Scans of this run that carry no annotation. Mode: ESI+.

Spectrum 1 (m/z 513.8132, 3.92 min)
491.2755 9
305.1348 9
277.0994 12
221.1405 17
218.1035 8
188.1073 9
177.1151 48
166.0910 14
155.0998 8
144.0783 17
133.0873 100
131.0720 9
124.0814 11
89.0614 78

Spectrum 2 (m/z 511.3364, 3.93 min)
511.3340 11
509.2811 30
305.1396 11
277.0995 9
221.1425 19
181.0536 21
177.1128 53
166.0914 14
161.0659 9
155.1015 17
144.0797 17
133.0874 100
102.0692 11
89.0620 95

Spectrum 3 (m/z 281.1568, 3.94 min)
187.1133 14
161.0978 17
159.0822 4
148.0852 4
147.0819 40
146.0731 5
145.0671 11
134.0698 4
133.0663 66
121.0658 10
119.0874 4
108.0543 9
107.0506 100
105.0712 11

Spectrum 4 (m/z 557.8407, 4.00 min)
555.1968 8
277.0996 35
259.0880 19
241.0796 7
221.1408 22
188.1069 11
177.1134 48
166.0924 23
155.1019 6
144.0793 34
133.0877 100
124.0820 12
102.0692 7
89.0620 57

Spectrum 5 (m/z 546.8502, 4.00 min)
545.2958 5
338.1127 19
337.1094 100
335.1841 5
233.0801 24
221.1415 6
177.1138 26
144.0796 10
133.0872 55
131.0717 5
124.0839 5
102.0698 10
89.0618 34
80.0580 6

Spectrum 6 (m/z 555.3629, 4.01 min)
553.3376 37
357.1406 17
325.1113 46
277.1001 50
259.0899 28
229.1621 13
221.1381 19
211.1459 12
183.1493 17
177.1138 50
166.0907 18
144.0786 26
133.0874 100
89.0613 59

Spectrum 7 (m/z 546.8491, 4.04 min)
338.1129 16
337.1091 100
335.1847 4
233.0802 19
133.0871 6
89.0617 7

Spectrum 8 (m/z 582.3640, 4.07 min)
579.3505 21
337.1102 14
267.1554 10
177.1129 31
167.0726 11
146.0968 15
137.0611 10
133.0875 100
124.0821 21
102.0698 37
89.0616 67
87.0461 16
80.0565 14
73.0311 10

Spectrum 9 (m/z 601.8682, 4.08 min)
365.1378 17
337.1081 11
289.1447 11
221.1407 17
210.1198 9
188.1055 12
177.1144 55
166.0934 34
144.0784 30
134.0901 10
133.0875 100
131.0701 11
102.0704 16
89.0616 72

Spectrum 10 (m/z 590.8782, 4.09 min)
589.3336 15
365.1387 11
337.1068 33
277.1446 10
177.1137 39
175.1018 10
166.0923 14
155.1026 15
144.0784 15
133.0874 100
131.0722 9
124.0836 24
102.0685 17
89.0619 61

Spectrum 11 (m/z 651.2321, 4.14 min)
649.3767 9
648.8772 22
648.3751 35
339.1555 3
339.1188 3
338.1490 10
338.1134 18
337.1444 46
337.1102 100
336.1325 6
335.1849 2
335.1313 11
334.1339 3

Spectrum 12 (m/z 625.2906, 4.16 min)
623.0425 25
622.0397 100
540.0148 11
477.9967 4
313.1475 4
296.1401 5
295.1370 24
278.1297 10
277.1263 46
253.0895 12
237.0937 8
211.0779 9
133.0663 5
107.0507 5

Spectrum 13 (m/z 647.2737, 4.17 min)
489.1986 7
488.1953 10
353.1422 13
342.1320 11
341.1270 17
337.1451 32
337.1102 75
336.1339 18
335.1304 100
333.1256 14
332.1232 37
304.1036 9
303.1006 24
274.0804 10

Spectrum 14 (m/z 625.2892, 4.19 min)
623.0427 24
622.0396 100
558.0260 4
540.0140 10
477.9970 4
476.0015 3
455.9944 2
393.9781 2
295.1371 3
277.1262 7

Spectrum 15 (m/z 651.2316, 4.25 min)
338.1133 22
337.1095 100
336.1904 2
335.1882 14

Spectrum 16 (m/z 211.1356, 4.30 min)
153.0947 5
149.0622 69
137.0609 5
133.1027 4
121.0650 4
119.0848 5
107.0889 4
106.0428 7
105.0352 100
95.0515 15
93.0714 7

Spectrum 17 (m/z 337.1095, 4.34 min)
337.1086 14
335.1877 100

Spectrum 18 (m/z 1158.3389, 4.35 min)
1158.3383 41
1144.6682 42
1143.6704 80
953.0522 30
871.0194 28
862.4895 49
785.4597 68
784.9595 61
572.3391 39
426.2414 35
340.2636 28
298.1785 26
227.1783 100
199.1824 58

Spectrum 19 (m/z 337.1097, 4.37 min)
337.1106 42
335.1878 100
215.0240 2
167.0728 13
135.0818 3
97.0635 2

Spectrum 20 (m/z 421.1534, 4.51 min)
421.1535 100
419.2462 18
419.2109 5
335.1901 2
269.1810 2
229.1445 4
227.1342 2
180.9918 4
173.1191 2
155.1082 2
149.1348 2
131.0902 3
125.0955 2
109.1029 2

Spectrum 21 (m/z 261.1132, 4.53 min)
261.1125 100
219.0180 5
215.0266 16
197.0188 6
105.0363 7

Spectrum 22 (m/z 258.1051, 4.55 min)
215.0267 15
197.0136 13
179.0022 8
164.0797 3
163.0781 43
106.0403 7
105.0352 100
95.0511 4

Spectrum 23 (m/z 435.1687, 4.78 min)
435.1690 100
433.2614 5
433.2284 4
417.2673 1
377.1617 10
317.1396 4
236.1396 3
235.1356 21
176.1180 2
175.1140 10
157.1029 2
142.0807 2
133.1031 3
117.0716 1

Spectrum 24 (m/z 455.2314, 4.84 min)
455.2325 100
453.2854 5
453.1905 3
452.2751 4
268.1239 3
267.1232 19
245.1403 9
211.0964 17
189.1156 6
171.1036 3
143.1100 3
135.0811 5
125.0970 6
107.0876 3

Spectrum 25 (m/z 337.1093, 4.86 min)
337.1089 100
335.2222 25
335.1871 26
318.2478 6
267.0886 4
215.0246 7
153.0941 4
149.0977 5
149.0638 6
145.1006 6
131.0870 5
107.0513 16
105.0342 4
95.0871 8

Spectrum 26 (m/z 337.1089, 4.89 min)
337.1099 100
335.2183 10
335.1896 12
215.0217 4
153.0943 5
150.0652 4
149.0962 5
149.0605 7
133.0656 4
125.0981 4
107.0864 9
107.0521 6
105.0346 9

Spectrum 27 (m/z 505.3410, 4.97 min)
505.3406 100
503.2993 8
503.2736 9
453.2570 4
387.2078 3
247.0846 4
245.1400 4
227.1296 10
209.1192 3
191.1071 3
189.1171 4
181.1235 6
133.1007 4
125.0967 3

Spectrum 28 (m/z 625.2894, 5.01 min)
623.0416 25
622.0381 100
571.2557 2
558.0263 4
541.0155 2
540.0136 11
477.9948 4
476.0005 3
455.9938 2
393.9755 3

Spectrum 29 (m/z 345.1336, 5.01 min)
193.1245 7
179.0707 7
164.0791 11
163.0770 82
149.0599 6
145.1009 5
139.1122 5
135.0824 5
133.1013 8
123.0830 4
106.0391 11
105.0351 100
95.0874 5
95.0508 6

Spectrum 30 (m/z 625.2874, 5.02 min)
623.0415 25
622.0378 100
558.0258 3
540.0140 10
477.9962 4
475.9999 2
455.9948 2
393.9746 2

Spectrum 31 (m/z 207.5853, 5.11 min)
194.0710 7
185.0562 30
181.0646 11
179.0033 8
169.0593 7
165.0716 5
161.0376 15
153.0714 5
152.0323 100
149.0613 7
143.0272 22
138.0334 12
134.0242 6
105.0445 10

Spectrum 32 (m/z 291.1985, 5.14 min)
291.1978 7
249.1503 8
215.0244 7
211.0774 100
183.0818 25
165.0696 10
155.0876 14
147.0817 7
135.0814 6
107.0503 10
105.0714 8
95.0866 8
95.0517 6
93.0720 6

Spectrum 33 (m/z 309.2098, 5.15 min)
267.1028 40
235.0776 60
163.0741 19
162.0690 100
161.0617 29
147.0805 21
147.0446 48
137.0607 40
133.0669 46
130.0431 23
129.0712 18
107.0494 42
105.0709 31
91.0554 17

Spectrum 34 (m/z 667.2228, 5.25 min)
610.2604 7
609.2592 32
549.2318 10
489.2155 6
354.1063 19
353.1038 86
351.1867 4
338.1102 16
337.1082 100
335.2217 7
335.1867 8
287.1649 8
227.1447 12
169.1025 5

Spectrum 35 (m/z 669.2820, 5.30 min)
669.2813 100
610.2639 15
609.2601 49
550.2443 7
549.2369 25
489.2129 14
429.1931 7
369.1717 5
353.1027 4
337.1074 7
287.1678 6
228.1477 4
227.1439 21
169.1028 10

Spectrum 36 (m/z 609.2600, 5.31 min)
609.2601 100
607.3522 14
607.3151 11
589.2631 14
557.2766 11
550.2418 19
549.2363 58
503.2260 12
489.2144 27
429.2044 13
409.1663 14
337.1105 15
277.1235 12
227.1456 26

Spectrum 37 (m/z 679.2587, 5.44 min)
677.3905 5
677.3206 2
677.2823 3
385.1930 14
369.1975 4
367.1817 5
367.1399 2
366.1423 24
365.1397 100
351.2160 5
351.1695 4
338.1109 13
337.1086 44
335.2209 5

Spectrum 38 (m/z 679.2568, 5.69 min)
677.3942 7
677.3171 3
385.1920 6
369.1967 3
367.1722 4
366.1439 22
366.1027 4
365.1922 4
365.1378 100
363.2157 3
351.1822 3
338.1075 8
337.1077 46
335.2203 12

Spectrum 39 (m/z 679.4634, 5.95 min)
679.4645 97
677.4199 4
368.2157 4
367.2109 26
367.1607 4
366.1410 20
365.2325 11
365.1970 7
365.1379 100
338.1097 9
337.1053 38
336.2272 3
335.2192 13
261.2216 3

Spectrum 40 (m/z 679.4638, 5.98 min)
679.4634 43
677.4431 3
367.2119 13
367.1508 7
366.1419 24
365.2308 15
365.1954 7
365.1377 100
363.1221 4
349.1481 5
338.1094 12
337.1063 70
245.0488 6
149.0601 5

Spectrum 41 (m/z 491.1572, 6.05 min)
476.1127 8
475.1090 27
389.0927 9
371.0821 11
335.1006 9
334.0979 100
285.0656 8
267.0549 6
215.0230 9
197.0123 6
179.0020 3
150.0634 6
149.0600 58
105.0342 36

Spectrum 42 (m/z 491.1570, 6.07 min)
476.1129 7
475.1095 26
389.0924 9
371.0822 11
335.1006 9
334.0981 100
285.0647 8
267.0555 6
215.0225 10
197.0122 6
179.0021 4
150.0635 7
149.0600 61
105.0340 40

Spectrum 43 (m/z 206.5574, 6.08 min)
197.0126 85
184.0027 5
179.0014 53
160.9913 21
150.9838 19
117.0008 9
106.0412 11
105.0348 100
95.0492 15
77.0408 12

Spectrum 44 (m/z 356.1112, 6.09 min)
311.0808 3
267.0565 2
215.0244 8
197.0132 5
179.0012 3
150.0636 3
149.0597 100
119.0487 13
105.0345 45

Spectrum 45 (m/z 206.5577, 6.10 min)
198.0157 10
197.0125 87
179.0017 46
160.9919 36
150.9836 10
117.0016 12
105.0347 100
95.0500 33
77.0389 18

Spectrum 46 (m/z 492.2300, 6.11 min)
476.1114 7
475.1098 26
389.0932 9
371.0827 10
335.1010 11
334.0978 100
285.0650 8
267.0543 5
215.0228 8
197.0126 8
184.0734 9
150.0635 6
149.0598 61
105.0341 36

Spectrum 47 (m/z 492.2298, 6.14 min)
476.1128 8
475.1106 26
389.0924 9
371.0817 10
335.0999 12
334.0981 100
285.0647 10
267.0545 7
215.0231 10
197.0123 6
184.0735 6
150.0638 6
149.0602 61
105.0341 42

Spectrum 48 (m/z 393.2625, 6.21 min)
393.2628 100
391.2463 8
391.1915 4
375.2550 3
373.2263 10
355.2200 5
197.0164 4
159.1164 4

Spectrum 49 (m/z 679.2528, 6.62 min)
676.4020 2
367.1432 2
366.1390 13
365.1358 60
353.1980 2
339.1109 2
338.1081 20
337.1046 100
335.2175 3
335.1953 2

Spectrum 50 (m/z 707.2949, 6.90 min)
705.4354 27
367.1484 3
366.1449 23
365.1416 100
133.0876 3
89.0616 2

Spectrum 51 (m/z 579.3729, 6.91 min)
495.2637 28
451.2386 32
407.2110 29
291.2377 23
247.2097 51
177.1141 47
166.0931 19
165.0926 18
147.0821 22
144.0785 23
133.0874 100
124.0820 22
121.0669 42
89.0620 67

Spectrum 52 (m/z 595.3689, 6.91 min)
595.3619 100
593.6890 36
593.3547 47
451.2368 10
407.2103 11
291.2338 8
247.2088 14
177.1135 16
147.0828 6
144.0783 6
133.0885 29
124.0822 8
121.0667 14
89.0620 18

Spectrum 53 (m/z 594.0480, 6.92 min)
495.2634 21
451.2370 35
407.2104 25
291.2374 25
247.2095 54
177.1141 51
166.0927 24
165.0934 22
147.0821 25
144.0791 26
133.0872 100
121.0664 42
102.0695 26
89.0621 61

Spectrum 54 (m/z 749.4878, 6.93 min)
747.4723 25
746.9696 44
746.4659 47
451.2451 17
291.2404 47
247.2130 59
177.1173 48
166.0954 18
147.0846 17
144.0814 19
133.0898 100
121.0686 23
102.0712 17
89.0631 51

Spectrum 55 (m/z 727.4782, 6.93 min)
725.4594 21
724.9534 36
724.4521 48
291.2406 43
247.2128 54
177.1174 49
166.0955 15
165.0955 22
155.1039 15
144.0810 18
133.0897 100
124.0846 19
121.0683 28
89.0632 48

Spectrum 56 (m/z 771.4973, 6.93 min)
771.4883 100
769.4928 5
768.9839 9
768.4784 9
407.2172 3
291.2397 8
247.2131 9
177.1168 9
166.0952 4
165.0950 3
144.0810 4
133.0896 16
121.0678 4
89.0633 8

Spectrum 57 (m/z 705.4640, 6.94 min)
703.4418 16
702.9393 32
702.4385 44
366.1508 20
365.1471 100
291.2408 30
247.2128 40
177.1170 33
165.0953 15
133.0897 75
124.0851 14
121.0680 20
102.0714 14
89.0631 38

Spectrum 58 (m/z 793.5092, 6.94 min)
793.5020 100
791.5057 6
791.0006 9
790.4927 9
451.2451 3
291.2398 8
247.2126 8
177.1168 8
166.0953 4
144.0811 4
133.0897 16
124.0843 3
121.0682 3
89.0629 8

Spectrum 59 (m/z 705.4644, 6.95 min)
703.4473 27
702.9437 51
702.4407 68
451.2469 17
365.1487 72
291.2420 39
247.2139 58
177.1183 48
165.0961 20
144.0821 19
133.0903 100
124.0854 23
121.0686 32
89.0636 55

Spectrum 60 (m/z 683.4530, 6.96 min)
681.4326 28
680.9286 52
680.4275 79
291.2420 43
247.2139 59
177.1180 49
166.0963 16
165.0966 22
147.0852 19
133.0903 100
124.0852 22
121.0687 34
102.0719 17
89.0634 60

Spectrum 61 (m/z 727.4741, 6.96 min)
727.4651 100
725.4610 4
724.9598 8
724.4545 10
451.2470 3
291.2420 6
247.2144 8
177.1183 7
166.0971 3
165.0969 2
144.0818 4
133.0906 14
121.0694 4
89.0636 7

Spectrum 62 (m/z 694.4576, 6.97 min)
691.4240 17
495.2738 26
451.2461 38
407.2185 33
291.2419 49
247.2140 56
177.1179 50
166.0954 24
165.0962 20
147.0849 19
144.0821 31
133.0903 100
121.0690 22
89.0635 58

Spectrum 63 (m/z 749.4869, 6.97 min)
749.4785 100
747.4750 5
746.9721 8
746.4692 10
451.2458 3
291.2419 6
247.2144 7
177.1179 8
166.0962 4
165.0955 3
144.0821 4
133.0905 14
121.0686 4
89.0636 8

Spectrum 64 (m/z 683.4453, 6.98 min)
683.4373 100
681.4324 4
680.9305 7
680.4280 11
407.2196 2
291.2422 4
247.2144 7
177.1186 5
165.0968 2
147.0858 2
144.0821 2
133.0904 12
121.0690 4
89.0637 7

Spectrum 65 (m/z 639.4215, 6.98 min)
637.4023 35
636.9010 64
636.4001 100
291.2429 32
247.2144 50
177.1182 36
166.0967 14
165.0964 16
147.0858 14
144.0815 15
133.0906 81
124.0853 19
121.0690 35
89.0638 45

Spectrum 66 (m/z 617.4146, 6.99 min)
615.3877 40
614.8870 71
614.3847 100
540.0264 39
451.2476 19
291.2422 31
247.2140 53
177.1180 40
165.0967 23
133.0906 93
124.0851 21
121.0690 48
102.0717 20
89.0636 50

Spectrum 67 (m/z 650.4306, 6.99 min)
495.2740 29
451.2471 39
407.2192 40
337.1172 59
291.2427 47
247.2141 63
177.1185 54
166.0971 18
165.0961 24
147.0843 20
144.0816 27
133.0906 100
121.0691 30
89.0634 53

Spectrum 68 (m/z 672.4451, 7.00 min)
669.9097 19
669.4113 33
647.3923 28
495.2760 24
451.2459 38
407.2191 29
291.2419 54
247.2144 54
177.1188 54
166.0953 21
144.0819 27
133.0903 100
121.0687 27
89.0634 63

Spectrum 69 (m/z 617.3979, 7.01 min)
617.3927 100
615.3867 4
614.8849 8
614.3835 12
540.0254 5
478.0056 2
319.2353 3
291.2417 3
247.2141 6
177.1173 4
144.0813 2
133.0906 9
121.0688 4
89.0636 5

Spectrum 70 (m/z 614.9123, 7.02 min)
495.2732 17
451.2460 24
407.2186 28
319.2353 100
291.2413 40
247.2143 65
177.1180 48
166.0953 20
165.0959 24
147.0855 21
144.0814 32
133.0901 95
121.0679 49
89.0634 54

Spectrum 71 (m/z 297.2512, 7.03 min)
279.2409 7
170.1304 10
169.1270 100
155.1478 24
135.1213 20
127.1148 7
121.1050 9
109.1043 25
107.0894 8
95.0886 36
93.0741 11
81.0732 27
79.0578 7
67.0584 11

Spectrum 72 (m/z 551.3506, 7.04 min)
551.3485 100
549.3387 6
548.8418 11
548.3397 11
451.2430 2
407.2160 2
291.2399 3
247.2123 4
177.1164 3
147.0844 2
133.0893 8
121.0684 6
102.0712 2
89.0629 5

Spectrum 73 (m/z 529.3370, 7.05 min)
529.3346 100
527.3254 6
526.8273 12
526.3259 15
451.2428 2
407.2168 2
291.2394 2
247.2122 5
177.1176 3
165.0955 2
144.0818 2
133.0897 8
121.0679 9
89.0626 6

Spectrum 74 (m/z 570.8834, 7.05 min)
569.2460 20
568.2413 100
567.2402 18
451.2444 9
446.2006 10
348.1262 9
347.1220 11
291.2393 10
247.2133 23
177.1179 18
144.0813 10
133.0892 36
121.0682 22
89.0630 22

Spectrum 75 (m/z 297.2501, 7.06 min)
251.2437 16
184.1470 10
183.1416 100
169.1635 38
169.1266 62
155.1469 15
135.1200 13
121.1046 11
109.1040 31
107.0886 10
95.0887 48
93.0724 11
81.0732 29
79.0576 11

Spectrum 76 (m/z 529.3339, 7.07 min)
529.3329 100
527.3266 6
526.8273 10
526.6583 3
526.3245 15
451.2423 3
291.2378 3
247.2101 5
233.0826 5
177.1163 4
147.0839 4
133.0891 8
121.0684 10
89.0621 7

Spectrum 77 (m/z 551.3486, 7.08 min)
551.3488 100
549.3410 7
548.8409 8
548.3391 10
451.2421 3
407.2158 3
247.2114 4
177.1154 5
165.0938 3
147.0848 3
144.0795 3
133.0893 11
121.0678 8
89.0627 8

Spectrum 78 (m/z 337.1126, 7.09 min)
337.1137 100
335.2008 22
297.2661 6
273.1063 9
259.0902 6
231.1372 5
231.0954 7
183.1425 14
153.1269 6
135.1237 6
121.1072 6
109.1040 6
105.0353 12
89.0626 7

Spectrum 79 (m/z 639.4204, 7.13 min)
639.4224 100
637.4202 1
636.8950 1
636.3926 2
371.2185 2
353.2079 1
343.2330 1
341.2166 2
177.1155 1
144.0805 1
135.0844 1
133.0891 4
121.0683 1
89.0625 2

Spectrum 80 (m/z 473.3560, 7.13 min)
473.3575 100
471.3456 1
428.3320 1
427.3307 4
382.3256 1
381.3307 1
371.2191 1
353.2070 1
340.2852 1
273.1071 1
203.1484 1
145.1084 1
133.0886 1
89.0624 2

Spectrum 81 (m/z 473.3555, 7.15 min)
473.3575 100
471.3058 3
428.3350 2
427.3315 4
409.3236 1
381.3258 4
371.2232 2
353.2070 1
340.2823 1
251.0932 1
149.0616 1
133.0884 2
121.0674 1
89.0625 3

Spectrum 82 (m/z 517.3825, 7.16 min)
517.3858 100
515.3839 6
515.3247 3
419.2386 1
333.1971 1
289.1668 1
247.2112 1
227.1363 2
177.1169 3
165.0914 1
149.0664 1
133.0891 7
121.0676 2
89.0629 5

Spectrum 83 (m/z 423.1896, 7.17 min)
423.1894 100
421.2937 7
420.2915 29
372.2273 4
371.2213 8
353.2101 3
335.1960 2
302.1532 7
301.1480 31
233.0819 1
180.9964 1
163.0779 2
105.0369 2
89.0632 2

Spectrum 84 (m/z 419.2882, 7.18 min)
419.2883 100
417.2594 1
371.2190 5
353.2094 2
333.1804 1
301.1510 4
293.1417 3
164.0807 1
163.0793 8
155.0701 1
149.0610 1
142.0635 2
133.0881 1
105.0361 5

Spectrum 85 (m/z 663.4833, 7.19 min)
663.4841 100
661.9191 3
661.4685 10
661.4202 6
366.1501 3
365.1450 13
319.2310 1
261.2278 1
184.0770 1
177.1196 1
133.0889 2
121.0696 1
89.0626 1

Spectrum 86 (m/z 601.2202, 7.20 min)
601.2202 100
599.3683 3
480.1852 3
479.1812 8
382.1078 5
381.1032 20
261.1169 1
234.0878 2
233.0831 15
177.1150 1
163.0771 1
133.0877 3
121.0670 1
89.0629 2

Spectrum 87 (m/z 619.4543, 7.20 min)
619.4556 100
617.4399 10
617.3908 3
558.0310 7
540.0197 23
478.0012 8
476.0064 4
455.9988 4
415.9833 3
413.9855 2
393.9782 3
331.9626 2
320.2350 2
319.2322 3

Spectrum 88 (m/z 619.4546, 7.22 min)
619.4551 100
617.4387 6
558.0304 5
541.0226 1
540.0198 16
477.9998 6
476.0035 3
457.9934 1
455.9984 3
415.9812 2
413.9866 2
393.9800 3
351.9668 1
331.9604 1

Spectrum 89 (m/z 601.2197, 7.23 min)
601.2192 100
599.3752 1
480.1826 3
479.1791 12
383.1104 1
382.1064 5
381.1040 23
261.1148 1
234.0843 2
233.0832 19
177.1165 2
149.0618 1
133.0890 3
89.0620 2

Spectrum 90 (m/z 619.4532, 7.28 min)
619.4532 100
617.4361 1
558.0283 2
541.0186 1
540.0176 6
478.0005 2
476.0035 1
455.9963 1
415.9808 1
413.9843 1
393.9778 1

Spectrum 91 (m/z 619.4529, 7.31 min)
619.4532 100
558.0291 2
540.0174 5
477.9983 2
476.0037 1
455.9965 1
415.9815 1
393.9783 1

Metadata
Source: Homo sapiens
Instrument: maXis
Preparation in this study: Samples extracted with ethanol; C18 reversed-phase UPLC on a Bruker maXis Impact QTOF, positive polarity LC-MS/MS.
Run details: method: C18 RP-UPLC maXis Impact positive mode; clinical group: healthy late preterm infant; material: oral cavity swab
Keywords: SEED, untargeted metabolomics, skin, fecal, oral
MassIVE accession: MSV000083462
